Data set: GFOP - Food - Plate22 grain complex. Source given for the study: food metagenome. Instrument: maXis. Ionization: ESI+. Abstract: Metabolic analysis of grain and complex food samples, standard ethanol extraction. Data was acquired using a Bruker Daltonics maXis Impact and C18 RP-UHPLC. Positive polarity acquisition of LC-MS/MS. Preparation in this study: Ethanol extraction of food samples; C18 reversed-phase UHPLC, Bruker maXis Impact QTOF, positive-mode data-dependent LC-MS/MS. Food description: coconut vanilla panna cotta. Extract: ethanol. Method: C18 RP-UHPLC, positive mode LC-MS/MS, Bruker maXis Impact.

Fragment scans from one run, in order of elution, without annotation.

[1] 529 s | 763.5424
strong (>30%): 763.5422
weak (<5%): 184.0800 283.2722 284.2755 311.3039 760.5136 761.5195

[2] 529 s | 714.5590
strong (>30%): 283.2723
medium (5-30%): 133.0911 284.2761
weak (<5%): 177.1180 285.2780 311.3046 714.5594

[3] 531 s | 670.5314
strong (>30%): 283.2721
medium (5-30%): 284.2758
weak (<5%): 89.0631 133.0903 311.3039

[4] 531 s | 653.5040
strong (>30%): 283.2719
medium (5-30%): 284.2756 311.3041
weak (<5%): 133.0903

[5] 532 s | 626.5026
strong (>30%): 283.2718
medium (5-30%): 184.0795 284.2755 623.0501
weak (<5%): 133.0903 285.2781

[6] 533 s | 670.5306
strong (>30%): 283.2719
medium (5-30%): 133.0894 284.2756 311.3046
weak (<5%): 89.0630 312.3080 528.5328 546.5414

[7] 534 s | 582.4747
strong (>30%): 283.2713
medium (5-30%): 284.2752
weak (<5%): 133.0900 311.3008

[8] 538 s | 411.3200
strong (>30%): 411.3199
medium (5-30%): 409.3037

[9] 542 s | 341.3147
strong (>30%): 341.3147
medium (5-30%): 71.0904 81.0763 83.0889 85.1056 89.0618 95.0724 95.0881 97.1025 103.0766 109.1039 117.0945 123.1196 135.1184 284.3039 285.2856 303.2948 324.3378
weak (<5%): 153.1329 191.1852

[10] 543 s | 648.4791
strong (>30%): 184.0787
medium (5-30%): 185.0824 236.2433 264.2775 502.5093 503.5162 520.5218 521.5259 648.4726
weak (<5%): 86.0997 125.0040 265.2775 311.3038 522.5353

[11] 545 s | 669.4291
strong (>30%): 311.3025 669.4288
medium (5-30%): 312.3055
weak (<5%): 89.0621 111.0479 133.0905 236.2415 267.2775 283.2733 313.3079 334.3203 528.5270 529.5326 532.5132 544.5195 546.5366 567.3149

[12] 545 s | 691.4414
strong (>30%): 311.3028 691.4402
medium (5-30%): 184.0775 312.3062
weak (<5%): 99.0465 111.0469 133.0899 166.0940 185.0801 283.2715 305.1678 311.2256 479.2604 523.2868 525.2930 568.3278 591.3110 611.3467 656.3508 689.4612 689.5133 689.6494

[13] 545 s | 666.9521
strong (>30%): 311.3029
medium (5-30%): 133.0896 312.3073
weak (<5%): 89.0629 177.1185 313.3059 567.3176 664.4217

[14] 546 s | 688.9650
strong (>30%): 311.3041
medium (5-30%): 133.0881 184.0775 312.3087 685.4631 686.4712
weak (<5%): 89.0648 99.0468 155.0760 313.3068 339.3434 393.2184 435.2260 525.3004 611.3411 686.9387 687.4597

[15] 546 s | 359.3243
strong (>30%): 85.1043 95.0885 109.1043 341.3134
medium (5-30%): 71.0885 81.0727 83.0892 96.0927 97.1042 99.1197 110.1073 111.1202 123.1200 137.1357 151.1518 249.2634 267.2741 285.2866 342.3147
weak (<5%): 93.0727 165.1708 303.2991

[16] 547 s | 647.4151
strong (>30%): 311.3020 647.4132
medium (5-30%): 184.0775 312.3045
weak (<5%): 89.0635 99.0463 133.0878 185.0819 236.2387 264.2742 286.3179 287.3109 313.3107 377.2264 435.2310 437.2521 502.5114 503.5132 520.5227 521.5231 522.5353 523.2847

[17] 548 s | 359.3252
strong (>30%): 81.0736 85.1047 95.0890 109.1043 123.1207 267.2744 341.3142
medium (5-30%): 67.0590 71.0888 83.0892 96.0931 97.1044 110.1088 111.1182 137.1369 151.1535 249.2628 285.2856 342.3168
weak (<5%): 69.0742 79.0585 268.2764

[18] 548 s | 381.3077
strong (>30%): 381.3069
medium (5-30%): 109.1056
weak (<5%): 81.0752 107.0901

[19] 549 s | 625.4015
strong (>30%): 311.3024 622.0450 625.4009
medium (5-30%): 312.3056 478.0006 540.0208 623.0478
weak (<5%): 393.9805 413.9881 455.9991 476.0061 541.0222 558.0301

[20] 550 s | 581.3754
strong (>30%): 581.3751
medium (5-30%): 311.3039 312.3071
weak (<5%): 89.0629 133.0900 313.3106 391.2058 435.2335

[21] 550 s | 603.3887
strong (>30%): 603.3889
medium (5-30%): 311.3037
weak (<5%): 89.0630 133.0892 312.3073 313.3078 391.2021 435.2365 479.2566 601.4444

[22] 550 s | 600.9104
strong (>30%): 311.3039
medium (5-30%): 312.3072
weak (<5%): 89.0627 99.0473 133.0894 313.3115 479.2598

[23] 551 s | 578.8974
strong (>30%): 311.3033
medium (5-30%): 312.3067
weak (<5%): 89.0635 133.0903 313.3110 391.2047 435.2321 479.2628

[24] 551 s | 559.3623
strong (>30%): 559.3616
medium (5-30%): 311.3040 312.3072
weak (<5%): 89.0637 99.0486 133.0907 313.3089 347.1778 391.2050

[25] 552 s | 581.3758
strong (>30%): 581.3751
medium (5-30%): 311.3040 312.3074
weak (<5%): 99.0480 133.0905 313.3086 347.1767 349.1919 391.2045 435.2340

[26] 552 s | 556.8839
strong (>30%): 311.3038
medium (5-30%): 312.3062
weak (<5%): 89.0631 133.0900 313.3107 391.2050 435.2334

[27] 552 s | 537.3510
strong (>30%): 311.3040 537.3480
medium (5-30%): 312.3075
weak (<5%): 89.0636 133.0892 313.3100

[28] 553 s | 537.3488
strong (>30%): 311.3037 537.3478
medium (5-30%): 312.3077
weak (<5%): 89.0634 133.0904 313.3120

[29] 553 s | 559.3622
strong (>30%): 311.3036 559.3611
medium (5-30%): 312.3071
weak (<5%): 89.0636 133.0888 177.1176 313.3104 557.4207

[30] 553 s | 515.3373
strong (>30%): 311.3036 515.3344
medium (5-30%): 312.3067
weak (<5%): 89.0634 133.0896 313.3102

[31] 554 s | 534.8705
strong (>30%): 311.3035
medium (5-30%): 312.3075
weak (<5%): 89.0631 95.0886 133.0912

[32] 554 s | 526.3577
strong (>30%): 311.3036
medium (5-30%): 312.3076
weak (<5%): 89.0630 99.0488 109.1059 133.0891 313.3112 347.1779 391.2094 435.2315 523.6165

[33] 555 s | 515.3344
strong (>30%): 311.3033 515.3339
medium (5-30%): 312.3065
weak (<5%): 89.0632 133.0878

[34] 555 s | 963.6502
strong (>30%): 963.6512
weak (<5%): 311.3035 312.3071 313.3099 959.7000 960.7018

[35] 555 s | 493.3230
strong (>30%): 311.3036 493.3200
medium (5-30%): 312.3070
weak (<5%): 89.0631 133.0897 155.0741 313.3125 490.8161

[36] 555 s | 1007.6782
strong (>30%): 1007.6793
medium (5-30%): 311.3038 312.3074
weak (<5%): 89.0639 133.0901 177.1173 313.3108 443.3834 919.6257 920.6309 989.7232 1003.7314 1004.7327

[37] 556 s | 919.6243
strong (>30%): 919.6240
weak (<5%): 311.3041 312.3073 313.3101

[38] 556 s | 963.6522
strong (>30%): 963.6511
medium (5-30%): 311.3039
weak (<5%): 133.0901 312.3074 313.3088 959.6998

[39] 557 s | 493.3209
strong (>30%): 311.3034 493.3217
medium (5-30%): 89.0636 312.3081
weak (<5%): 95.0882 133.0894 313.3120

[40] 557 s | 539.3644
strong (>30%): 311.3040 539.3634
medium (5-30%): 312.3062 537.3500 537.8501
weak (<5%): 85.1041 89.0631 133.0909 313.3091 421.2501 525.3187

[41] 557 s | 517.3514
strong (>30%): 311.3033 517.3497
medium (5-30%): 312.3087 515.3340
weak (<5%): 89.0621 133.0895 313.3111 515.8348

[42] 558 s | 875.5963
strong (>30%): 875.5964
weak (<5%): 311.3037 312.3069 313.3097

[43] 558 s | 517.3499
strong (>30%): 311.3028 517.3499
medium (5-30%): 312.3055 515.3326
weak (<5%): 89.0654 95.0896 133.0905 333.1995 377.2256 515.8379

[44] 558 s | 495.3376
strong (>30%): 311.3039 495.3358
medium (5-30%): 312.3066 493.3209
weak (<5%): 89.0646 133.0905 493.8222

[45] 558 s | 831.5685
strong (>30%): 831.5689
weak (<5%): 311.3036 312.3075

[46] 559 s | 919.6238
strong (>30%): 311.3036 919.6237
medium (5-30%): 133.0901 177.1172 312.3075
weak (<5%): 89.0635 313.3101 355.3311 443.3871 901.6724

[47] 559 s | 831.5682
strong (>30%): 831.5679
weak (<5%): 311.3030 312.3071

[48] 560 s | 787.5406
strong (>30%): 787.5404
weak (<5%): 184.0787 311.3036 312.3069

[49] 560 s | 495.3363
strong (>30%): 311.3036 495.3348
medium (5-30%): 312.3096 493.3228
weak (<5%): 133.0893 493.8265

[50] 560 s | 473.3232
strong (>30%): 311.3030 473.3229
medium (5-30%): 312.3078
weak (<5%): 89.0605 95.0879 133.0896 311.2498 313.2836 470.3158 471.8113

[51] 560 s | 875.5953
strong (>30%): 311.3036
medium (5-30%): 133.0900 312.3072 875.5958
weak (<5%): 89.0632 177.1177 313.3097 355.3312 857.6440

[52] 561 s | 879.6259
strong (>30%): 879.6264
weak (<5%): 133.0897 311.3031 312.3069 313.3096 875.5985 876.5975 877.6033

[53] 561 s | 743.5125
strong (>30%): 743.5126
weak (<5%): 184.0782 311.3037 312.3068

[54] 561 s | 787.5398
strong (>30%): 787.5400
medium (5-30%): 184.0786 311.3039
weak (<5%): 133.0912 185.0812 196.0795 312.3060 313.3089

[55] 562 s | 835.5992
strong (>30%): 835.5991
weak (<5%): 311.3035 312.3074 313.3094 831.5679 832.5705 833.5764

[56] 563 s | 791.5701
strong (>30%): 791.5703
weak (<5%): 184.0782 311.3032 312.3062 313.3084 787.5378 788.5412

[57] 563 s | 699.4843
strong (>30%): 184.0785 699.4846
weak (<5%): 185.0815 236.2459 311.3013 458.4218 514.4849 554.5403 572.5585 573.5587

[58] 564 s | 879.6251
strong (>30%): 879.6245
medium (5-30%): 311.3030 312.3064 876.5969
weak (<5%): 133.0882 184.0780 262.0560 313.3094 423.3208 479.3455 481.2833 483.3788 484.3784 791.5716 792.5731 875.5936 877.6005 877.7639

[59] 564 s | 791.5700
strong (>30%): 791.5701
weak (<5%): 184.0783 311.3027 312.3061 313.3096 788.5422

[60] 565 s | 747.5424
strong (>30%): 747.5426
weak (<5%): 311.3028 312.3063 313.3086 744.5150

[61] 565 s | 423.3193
strong (>30%): 423.3201
medium (5-30%): 168.0706 201.1545 257.2179 420.3577
weak (<5%): 109.1058 127.1153 145.1263 165.0977 202.1589 237.1087 275.1577 421.3537

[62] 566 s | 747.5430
strong (>30%): 747.5432
weak (<5%): 184.0785 311.3030 312.3068 313.3101

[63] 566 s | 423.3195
strong (>30%): 423.3197
medium (5-30%): 168.0699 201.1559 257.2198 420.3625
weak (<5%): 127.1181 145.1292 150.0594 151.0643 202.1559 223.1352 258.2204 275.1602 279.2005 421.3602
